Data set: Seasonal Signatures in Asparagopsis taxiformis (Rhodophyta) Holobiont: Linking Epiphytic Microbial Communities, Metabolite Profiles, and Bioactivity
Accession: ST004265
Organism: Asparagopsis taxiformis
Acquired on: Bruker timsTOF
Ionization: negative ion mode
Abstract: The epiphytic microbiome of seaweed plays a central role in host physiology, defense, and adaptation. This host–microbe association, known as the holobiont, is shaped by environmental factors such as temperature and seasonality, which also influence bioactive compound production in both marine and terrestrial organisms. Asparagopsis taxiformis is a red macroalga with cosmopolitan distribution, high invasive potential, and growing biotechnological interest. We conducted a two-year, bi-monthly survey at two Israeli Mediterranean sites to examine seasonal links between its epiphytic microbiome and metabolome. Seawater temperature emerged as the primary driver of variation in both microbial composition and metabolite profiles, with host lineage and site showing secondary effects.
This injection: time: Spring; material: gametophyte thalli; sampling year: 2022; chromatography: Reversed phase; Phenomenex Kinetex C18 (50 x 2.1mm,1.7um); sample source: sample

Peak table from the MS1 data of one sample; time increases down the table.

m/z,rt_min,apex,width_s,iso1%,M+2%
366.8840,7.83,2.6e3,6,-,-
666.6297,7.83,1.9e3,10,-,-
208.9079,7.83,1.8e3,15,-,-
309.2439,7.83,1.6e3,10,-,-
416.8857,7.85,5.5e3,6,-,-
609.0139,7.85,5.1e3,8,-,-
611.0128,7.85,1.9e3,5,-,-
100.9863,7.85,1.3e3,16,-,-
391.2493,7.88,6.9e3,7,-,-
247.1708,7.88,3.6e3,11,-,-
101.0608,7.88,2.6e3,21,-,-
288.7785,7.88,1.5e3,11,-,-
162.9602,7.88,1.1e3,11,-,-
295.2280,7.90,5.1e3,7,-,-
638.6349,7.90,1.8e3,8,-,-
594.6639,7.93,4.7e3,8,-,-
588.6687,7.93,4.7e3,10,-,-
419.2811,7.93,1.6e3,7,-,-
742.5623,7.95,3.2e3,14,-,-
323.2596,7.95,2.8e3,11,-,-
598.7930,7.95,2.5e3,6,-,-
367.1631,7.95,1.5e3,32,-,-
514.7542,7.97,6.7e3,7,-,-
580.7828,7.97,6.5e3,8,-,-
210.8873,7.97,5.5e3,8,-,-
578.7843,7.97,4.8e3,8,-,-
295.1896,7.97,4.6e3,6,-,-
267.1944,7.97,4.3e3,6,-,-
594.5636,7.97,4.2e3,7,-,-
351.7802,7.97,4.1e3,6,-,-
592.5651,7.97,4.1e3,9,-,-
582.7803,7.97,4.0e3,7,-,-
327.1271,7.97,2.8e3,6,-,-
593.0034,7.97,2.5e3,7,-,-
596.5614,7.97,2.4e3,7,-,-
642.6617,7.97,2.0e3,6,-,-
334.7259,7.97,1.8e3,11,-,-
186.8606,7.97,1.8e3,19,-,-
332.7283,7.97,1.7e3,16,-,-
576.7162,7.97,1.4e3,7,-,-
